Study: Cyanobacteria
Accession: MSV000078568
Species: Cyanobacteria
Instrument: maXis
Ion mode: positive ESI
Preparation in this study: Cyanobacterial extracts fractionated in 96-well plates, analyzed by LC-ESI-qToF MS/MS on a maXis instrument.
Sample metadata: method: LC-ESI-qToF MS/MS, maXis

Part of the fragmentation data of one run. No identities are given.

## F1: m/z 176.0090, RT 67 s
155.012 15
147.005 17
146.007 64
137.997 9
137.001 100
125.012 10
118.003 17
117.005 19
116.004 65
108.000 10
107.000 71
101.003 35
100.074 12
97.994 39

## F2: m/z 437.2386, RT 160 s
437.236 100
407.165 10
399.183 8
390.104 8
361.191 7
350.807 8
313.078 8
279.900 9
278.219 7
248.185 7
162.179 7
136.973 7
134.963 7
115.036 8

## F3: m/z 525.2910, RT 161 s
525.288 100
479.239 8
475.154 6
449.159 7
445.115 6
438.874 7
420.244 8
419.176 8
391.218 7
266.240 7
221.140 6
196.128 7
181.000 6
159.010 6

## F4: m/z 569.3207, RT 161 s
569.316 100
566.176 8
536.992 8
514.222 8
453.169 7
365.138 8
336.260 9
327.211 8
289.082 8
285.272 7
281.077 7
247.224 10
199.849 8
188.104 15

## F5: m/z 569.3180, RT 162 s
569.315 100
567.370 8
544.176 7
532.285 8
490.164 9
465.338 8
452.826 9
427.305 7
420.281 10
405.104 9
391.154 9
314.125 8
307.848 9
133.084 14

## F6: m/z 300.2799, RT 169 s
300.278 100
298.312 8
281.255 5
257.248 17
240.983 15
240.235 7
239.241 10
235.132 6
225.104 9
223.951 6
223.095 8
186.945 7
185.002 5
140.143 8

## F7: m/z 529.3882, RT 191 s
529.383 100
527.281 8
449.862 9
397.169 8
342.268 8
335.136 9
315.120 8
313.934 8
313.202 10
283.154 9
259.133 10
156.143 9
141.144 8
123.123 8

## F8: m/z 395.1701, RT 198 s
395.167 100
341.269 7
336.957 7
333.042 8
283.303 7
283.150 12
264.115 7
242.107 11
229.099 8
221.113 7
189.038 7
177.060 7
162.974 7
101.001 7

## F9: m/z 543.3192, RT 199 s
525.217 12
498.503 13
458.948 19
451.498 11
433.708 13
353.095 11
343.180 12
284.155 37
283.199 22
283.151 100
282.095 11
254.113 11
221.152 13
219.144 12

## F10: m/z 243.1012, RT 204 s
239.206 9
225.173 9
221.057 10
207.163 10
203.104 29
198.996 11
191.101 10
182.979 10
180.984 41
176.931 9
166.964 10
164.969 13
162.975 100
106.998 9

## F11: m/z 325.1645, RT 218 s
325.164 100
323.181 8
323.145 13
303.298 7
300.867 6
285.277 15
285.188 7
277.124 7
228.072 9
195.062 7
187.117 8
138.064 7
118.946 7
113.062 7

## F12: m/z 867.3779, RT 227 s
683.360 8
671.749 8
613.784 8
596.798 9
457.167 9
455.173 13
454.164 42
453.166 100
353.241 9
349.124 8
187.051 9
171.044 8
159.887 8
147.115 8

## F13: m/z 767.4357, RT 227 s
761.178 7
717.816 8
616.053 6
530.313 7
497.126 7
456.232 7
453.177 13
439.195 12
438.200 32
437.191 100
408.145 8
330.870 6
325.198 7
132.990 9

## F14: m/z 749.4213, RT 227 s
747.407 10
597.148 7
560.071 7
487.181 8
454.169 7
438.197 25
437.191 100
371.208 7
365.270 8
336.230 12
335.219 10
305.207 7
221.152 9
148.116 7

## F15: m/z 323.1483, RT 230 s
323.147 100
321.147 7
311.096 9
291.210 8
258.128 8
256.813 7
239.089 8
229.011 8
177.047 8
172.042 7
166.969 8
160.134 7
149.103 8
135.118 9

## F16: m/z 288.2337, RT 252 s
288.233 100
286.310 11
286.217 5
243.186 4
225.042 4
194.971 4
185.160 4
184.174 6
175.148 11
174.135 6
173.131 11
131.086 12
129.071 5
117.072 14

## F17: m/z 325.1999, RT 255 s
325.200 100
323.148 42
293.105 37
277.217 33
260.265 29
222.088 34
216.086 40
215.104 39
181.121 35
170.005 28
165.050 29
145.098 30
144.959 32
101.021 33

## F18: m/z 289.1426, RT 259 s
289.141 100
287.316 3
287.140 3
284.926 3
257.160 3
220.937 3
175.149 6
173.130 3
156.096 3
131.084 10
129.072 3
117.070 4
109.101 3
85.965 3

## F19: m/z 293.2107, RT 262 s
293.209 100
291.194 19
275.196 9
271.234 6
238.115 6
229.997 6
209.084 6
182.172 6
181.124 7
165.171 5
160.136 12
134.103 5
132.087 6
115.077 5

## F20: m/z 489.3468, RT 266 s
443.177 7
374.731 8
345.161 8
307.197 7
290.142 8
274.177 11
258.170 12
257.169 25
256.167 100
255.205 7
227.943 8
208.204 8
205.095 7
193.866 6

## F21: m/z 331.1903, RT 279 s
331.185 100
329.210 40
279.172 7
264.167 6
247.164 7
232.084 7
208.931 7
187.155 7
179.068 7
178.988 7
167.042 7
159.045 7
128.170 7
121.100 8

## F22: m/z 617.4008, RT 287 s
579.385 11
502.205 11
446.463 11
399.162 11
332.189 17
331.184 100
313.170 15
307.155 11
291.193 11
233.076 13
221.125 12
217.085 11
174.029 12
169.911 13

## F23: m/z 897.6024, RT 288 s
612.386 15
611.379 100
479.263 22
383.171 20
343.177 46
326.166 18
325.165 72
307.157 64
247.084 23
229.075 55
225.076 13
212.063 16
211.066 51
181.054 25

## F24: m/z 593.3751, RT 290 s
591.241 9
579.333 9
516.186 10
479.281 12
415.137 10
325.162 14
310.205 24
309.204 100
307.157 16
248.079 10
219.071 12
208.104 9
207.099 28
149.093 18

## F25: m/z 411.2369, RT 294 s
411.234 100
409.054 7
331.180 7
325.171 7
310.216 6
309.202 21
307.157 11
299.158 8
279.154 7
269.132 6
230.086 7
229.075 21
217.077 7
211.065 25

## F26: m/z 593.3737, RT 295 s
344.187 5
310.204 22
309.202 100
308.158 6
307.192 5
307.156 8
291.189 6
239.024 4
225.111 4
208.102 8
207.137 4
207.099 59
177.052 4
153.060 4

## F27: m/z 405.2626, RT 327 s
405.261 100
389.269 3
379.201 4
375.008 3
333.277 4
328.381 4
327.194 5
294.216 3
275.196 5
275.165 4
259.126 5
251.916 4
219.104 5
195.126 3

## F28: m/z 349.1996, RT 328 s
349.199 100
347.256 10
347.216 6
315.229 6
307.035 6
305.214 8
300.012 6
296.175 6
279.160 7
271.135 6
225.081 7
199.014 7
148.085 7
135.056 9

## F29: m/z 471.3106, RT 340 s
471.307 100
469.199 11
440.289 12
439.278 20
434.163 9
419.179 10
355.225 13
328.179 8
313.173 9
308.042 8
305.126 8
303.124 8
277.216 7
229.077 8

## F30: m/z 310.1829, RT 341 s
310.179 100
295.675 6
285.181 6
275.094 6
264.166 6
199.140 7
197.048 7
179.142 5
179.069 12
165.086 6
153.841 5
151.112 5
129.068 5
127.046 6

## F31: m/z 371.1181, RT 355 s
371.115 100
354.367 4
346.168 3
329.995 4
328.194 5
295.224 3
291.125 5
279.235 3
255.084 4
243.270 4
223.903 5
205.157 4
150.138 5
148.073 4

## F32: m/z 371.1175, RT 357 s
371.114 100
369.152 8
354.311 9
343.168 8
338.294 9
330.194 8
295.237 9
295.169 11
288.896 8
272.093 8
249.239 9
193.191 8
187.060 10
114.104 9

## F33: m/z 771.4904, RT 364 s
771.485 100
768.546 4
701.633 3
612.246 3
611.026 3
570.121 3
562.743 4
493.282 4
388.886 3
345.010 3
309.210 4
301.145 3
127.149 4
95.037 4

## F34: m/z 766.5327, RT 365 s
766.530 100
749.497 55
748.914 54
564.926 60
449.272 56
381.191 58
359.215 52
336.204 58
245.154 62
226.953 95
198.094 50
165.093 64
163.077 55
133.086 59

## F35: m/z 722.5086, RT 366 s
722.506 77
720.403 100
639.226 64
567.681 61
512.152 61
448.277 64
291.234 89
285.147 63
232.114 79
229.140 69
218.156 61
213.087 87
173.056 65
153.023 88

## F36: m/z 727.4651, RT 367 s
727.458 100
695.436 3
661.029 3
619.104 3
582.257 3
440.212 3
435.167 3
412.129 5
392.197 3
365.206 3
359.219 3
289.975 3
183.134 3
175.214 3

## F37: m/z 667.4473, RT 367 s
440.237 19
439.239 22
372.212 11
371.211 29
354.205 17
353.198 100
336.191 13
335.191 27
285.137 15
275.116 39
258.112 12
257.105 88
239.094 64
209.086 15

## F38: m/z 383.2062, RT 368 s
383.203 100
381.333 6
380.228 9
363.296 8
346.160 5
286.129 5
281.136 5
265.108 5
258.157 5
248.106 6
237.143 8
201.153 5
165.127 5
76.961 5

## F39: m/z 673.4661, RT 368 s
361.223 5
360.221 12
359.217 100
342.208 8
341.204 13
271.128 4
257.110 8
245.113 11
231.092 4
217.118 6
216.113 7
215.103 6
173.057 4
159.038 4

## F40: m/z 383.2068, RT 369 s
383.205 100
381.256 6
371.231 4
347.264 5
327.139 4
302.194 4
267.117 5
235.128 5
198.033 4
189.177 4
183.137 11
147.117 7
100.081 5
73.993 4

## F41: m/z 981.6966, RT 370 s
673.465 12
668.447 40
667.444 100
536.333 11
535.332 34
439.236 23
371.210 30
359.216 17
354.203 15
353.200 68
335.189 52
275.116 23
257.106 56
239.095 57

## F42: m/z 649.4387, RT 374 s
649.432 3
631.420 8
535.330 9
372.214 3
371.210 11
353.197 17
351.246 4
338.237 17
337.235 100
335.187 12
319.221 4
257.108 3
236.131 8
235.130 26

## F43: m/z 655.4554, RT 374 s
461.358 7
363.251 9
363.211 11
361.243 8
359.212 9
343.219 8
342.211 18
341.207 90
339.243 13
338.238 62
337.233 100
320.230 9
236.131 7
235.129 32

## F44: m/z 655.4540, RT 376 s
465.694 6
362.204 8
360.220 6
343.210 6
342.208 29
341.206 100
338.235 21
337.235 76
335.191 8
319.228 6
310.285 8
292.206 6
235.130 24
223.131 6

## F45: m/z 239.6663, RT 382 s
229.072 53
227.124 34
226.150 43
225.146 83
218.132 92
211.062 44
204.120 100
203.144 32
201.017 32
169.098 35
167.068 38
165.104 83
150.075 39
142.939 42

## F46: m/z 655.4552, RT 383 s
359.216 16
353.203 12
344.186 8
343.212 8
342.207 12
341.204 39
339.236 19
338.238 88
337.234 100
270.101 8
235.129 11
209.101 12
208.103 26
207.099 70

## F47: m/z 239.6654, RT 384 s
225.146 100
218.135 28
212.118 30
212.063 39
204.119 46
203.116 31
195.112 30
189.092 43
181.092 32
174.078 28
153.023 44
151.087 28
143.070 30
132.080 30

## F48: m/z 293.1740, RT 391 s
293.173 100
291.230 8
285.150 7
273.217 19
270.078 6
235.146 7
210.172 7
181.046 8
179.931 7
176.058 6
160.131 30
145.109 7
143.060 7
102.135 6

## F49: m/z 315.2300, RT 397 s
315.230 100
313.205 7
313.177 11
289.007 11
285.130 7
269.111 9
267.198 7
239.094 11
221.066 7
216.100 7
182.021 8
181.944 11
163.062 7
145.040 8

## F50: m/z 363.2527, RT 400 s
363.250 100
361.213 37
343.017 32
341.229 30
335.279 24
323.196 24
323.160 25
308.221 24
295.193 23
287.312 50
237.182 22
217.123 25
181.134 22
107.084 23

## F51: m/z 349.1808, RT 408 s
349.178 100
347.254 17
347.114 14
328.669 9
309.204 19
271.315 10
247.949 11
241.033 9
237.108 10
236.134 12
235.170 10
235.131 57
226.126 9
209.119 10

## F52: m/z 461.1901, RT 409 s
461.189 22
415.347 10
401.104 12
390.417 12
358.117 12
357.123 43
356.117 100
347.264 10
299.240 12
293.176 10
289.945 9
238.179 10
238.120 10
226.914 10

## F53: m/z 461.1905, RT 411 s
461.190 6
459.346 8
399.289 7
380.336 6
358.116 16
357.120 29
356.117 100
278.092 7
261.859 6
227.142 5
219.029 5
159.934 5
138.036 5
107.088 5

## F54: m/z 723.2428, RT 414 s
676.377 7
557.779 7
445.219 6
395.061 23
393.257 7
393.113 7
392.111 24
391.243 6
391.106 85
389.302 7
389.221 8
356.126 25
355.120 100
253.206 7

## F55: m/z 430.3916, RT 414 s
392.167 9
392.110 18
391.803 9
391.108 100
367.292 9
355.120 29
349.184 17
317.023 11
311.294 31
237.231 9
227.058 10
137.138 10
135.081 9
121.067 11

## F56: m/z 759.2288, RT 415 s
670.872 9
622.956 10
589.263 10
440.166 9
405.239 11
394.264 12
393.269 11
392.110 34
391.106 100
368.899 9
286.176 10
226.963 9
161.936 9
133.106 9

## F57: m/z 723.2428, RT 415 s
680.009 10
409.121 9
404.094 10
398.177 11
395.074 11
392.110 29
391.107 100
389.152 10
357.123 17
356.125 22
355.170 17
355.121 98
346.919 9
189.933 13

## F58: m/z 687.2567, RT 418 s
522.215 5
522.169 5
521.682 5
521.186 9
391.100 12
375.177 5
373.133 23
357.127 7
356.123 20
355.122 100
344.134 6
334.164 5
322.237 5
249.192 7

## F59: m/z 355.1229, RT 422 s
355.119 100
353.269 14
353.144 8
345.201 10
313.106 9
277.182 11
265.091 9
256.178 9
245.116 8
213.159 8
199.143 8
195.120 8
183.080 8
125.135 11

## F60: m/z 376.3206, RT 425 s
376.317 100
374.384 8
374.302 9
345.105 12
338.210 9
333.140 10
312.166 9
301.208 9
291.172 8
261.045 9
223.126 15
201.082 8
167.078 9
150.028 8

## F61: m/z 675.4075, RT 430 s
672.418 10
524.276 10
452.266 11
446.269 12
427.226 12
426.216 24
425.216 100
416.133 10
365.194 12
359.221 14
337.178 12
321.355 15
290.103 10
176.980 10

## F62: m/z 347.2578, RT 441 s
347.255 100
345.219 4
345.197 5
303.221 5
303.193 5
285.171 5
270.179 5
247.139 5
233.127 5
216.861 5
179.069 4
140.044 5
130.059 4
129.074 4

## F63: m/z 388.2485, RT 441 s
388.243 100
386.219 8
347.204 5
347.106 5
323.251 24
319.218 5
307.229 9
298.036 5
276.117 5
275.206 5
273.183 7
257.109 9
225.110 5
209.123 5

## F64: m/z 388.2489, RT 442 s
388.244 100
385.230 4
385.185 4
373.706 4
323.255 10
319.223 5
307.222 5
262.182 5
228.162 4
194.118 8
176.106 3
149.092 4
133.069 4
109.028 3

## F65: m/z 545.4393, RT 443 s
545.434 100
501.383 10
402.188 8
401.338 9
350.895 8
319.225 10
304.195 9
265.029 8
250.191 9
249.153 10
230.132 10
209.111 9
185.939 8
163.151 8

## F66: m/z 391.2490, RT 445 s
391.244 100
389.250 11
388.242 11
378.104 7
377.130 7
374.305 12
371.264 6
357.223 6
323.258 12
311.197 6
263.184 7
262.180 44
236.165 6
194.115 6

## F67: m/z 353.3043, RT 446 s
353.301 100
351.245 15
347.286 7
326.775 7
322.262 7
310.762 7
310.730 7
277.193 8
261.025 6
245.231 7
224.198 8
210.181 13
180.126 7
168.144 7

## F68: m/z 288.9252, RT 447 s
287.359 14
287.312 46
286.310 100
274.141 10
270.150 11
269.248 10
267.175 11
229.068 9
227.130 13
220.929 13
213.092 9
163.118 11
160.131 12
125.104 11

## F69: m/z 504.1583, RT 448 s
504.154 49
502.157 100
501.812 4
466.982 4
462.260 4
423.856 4
385.202 4
369.231 4
323.274 4
310.078 4
277.061 4
273.180 7
254.903 4
226.942 4

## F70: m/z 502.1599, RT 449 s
502.153 49
500.362 5
435.154 6
425.202 9
392.397 5
309.141 5
288.719 7
274.182 10
273.178 100
255.176 6
239.088 7
208.097 5
169.059 5
127.115 6

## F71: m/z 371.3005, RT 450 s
369.258 41
369.231 18
328.233 100
327.231 51
323.234 19
295.226 18
273.177 33
165.160 17
162.968 28
161.106 19
137.063 18
134.961 17
103.959 23
100.956 17

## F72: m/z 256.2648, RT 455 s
256.263 100
251.193 5
237.120 3
226.986 4
199.059 4
198.212 4
197.020 3
189.166 5
187.002 3
174.151 4
157.089 4
120.090 4
118.091 4
102.095 4

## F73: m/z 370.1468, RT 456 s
370.142 83
357.155 11
351.261 11
347.245 18
339.119 21
338.118 100
327.225 18
311.130 22
310.173 12
310.123 64
292.079 11
267.110 28
235.106 13
191.075 10

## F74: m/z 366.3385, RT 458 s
366.339 19
364.240 15
342.116 17
338.116 100
326.211 14
325.216 16
312.739 18
310.123 38
267.111 18
235.240 14
202.116 14
178.078 12
159.881 15
151.072 14

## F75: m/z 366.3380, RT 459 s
366.336 38
363.443 27
338.117 95
334.677 27
325.221 41
321.159 32
310.124 100
308.116 27
295.189 31
295.103 34
267.104 42
258.038 29
216.820 27
139.113 27

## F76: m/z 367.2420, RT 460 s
367.240 100
365.264 2
365.185 3
338.116 14
327.229 3
326.219 3
317.096 2
314.103 2
311.124 2
310.120 9
308.105 2
177.076 2
172.119 2
116.052 3

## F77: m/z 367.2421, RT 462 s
367.240 100
365.268 5
339.119 9
338.118 67
311.129 5
310.123 60
309.116 3
308.108 4
295.099 5
282.127 4
267.105 3
203.074 5
172.115 4
156.139 4

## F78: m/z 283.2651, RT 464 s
266.167 67
252.155 61
251.145 96
244.023 58
234.118 63
219.209 61
200.918 60
196.177 79
178.178 100
177.164 82
167.139 75
155.144 89
146.093 69
121.102 68

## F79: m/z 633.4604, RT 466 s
633.455 100
631.453 11
630.415 9
599.374 11
570.100 10
525.830 11
431.910 11
351.267 10
333.252 12
331.271 9
329.206 11
319.223 13
303.144 9
207.099 11

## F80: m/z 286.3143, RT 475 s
284.339 44
284.299 70
257.113 35
245.236 38
243.233 100
220.934 36
208.217 45
207.207 31
195.080 46
158.931 46
155.091 36
150.124 39
147.119 50
62.042 41

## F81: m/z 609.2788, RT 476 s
609.272 100
592.259 7
591.256 17
577.239 7
559.237 6
551.257 9
550.262 12
541.217 7
533.244 7
532.244 9
521.261 7
503.242 8
476.215 16
333.244 8

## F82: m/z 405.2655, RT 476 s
405.260 100
403.240 7
381.790 5
367.728 5
363.190 5
328.198 6
327.224 7
299.183 6
259.169 6
249.128 6
242.291 5
203.078 5
148.990 5
127.114 5

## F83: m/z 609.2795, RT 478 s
609.271 100
591.262 13
550.254 29
531.239 13
518.232 13
509.570 10
503.242 13
486.220 16
476.220 13
460.242 10
359.246 11
338.269 10
317.213 11
103.126 11

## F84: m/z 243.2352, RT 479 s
243.232 100
224.115 8
224.085 7
223.206 7
211.111 7
205.194 10
198.135 8
175.967 7
161.065 8
134.946 8
131.109 7
125.097 8
117.089 8
103.074 11

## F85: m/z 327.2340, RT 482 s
325.687 27
325.269 100
325.236 42
325.163 38
287.206 28
286.307 36
279.231 80
272.251 26
259.156 29
250.190 29
186.927 26
183.176 26
180.950 28
176.012 26

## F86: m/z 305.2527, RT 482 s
288.239 17
287.235 16
269.225 11
260.247 19
259.243 100
209.150 10
203.179 11
189.166 14
177.163 18
161.132 19
149.136 13
137.132 9
135.121 15
109.100 14

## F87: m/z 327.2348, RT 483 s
327.230 100
325.271 5
325.237 1
311.258 1
288.193 1
286.308 1
281.177 1
279.236 2
274.001 1
255.139 1
172.038 1
159.121 1
139.080 1
97.068 1

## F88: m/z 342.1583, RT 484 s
340.193 10
327.234 9
314.288 8
270.334 9
263.076 9
262.071 25
261.258 7
261.079 18
260.075 100
243.159 8
228.765 9
228.143 8
180.138 13
137.888 8

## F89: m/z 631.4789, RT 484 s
631.470 15
352.128 2
346.242 6
345.242 14
333.235 3
330.238 2
329.233 3
328.233 24
327.229 100
325.237 2
323.252 2
241.109 2
238.023 2
204.817 2

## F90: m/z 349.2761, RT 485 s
347.255 78
347.190 36
333.294 41
331.258 52
324.163 36
307.238 36
293.255 38
292.686 49
221.115 100
209.122 40
207.107 35
193.087 39
187.110 36
123.045 37

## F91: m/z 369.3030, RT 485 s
367.273 8
346.243 10
345.239 21
345.192 11
338.113 7
331.204 7
328.231 35
327.230 100
317.202 17
310.119 10
307.705 7
299.189 28
281.181 25
141.091 6
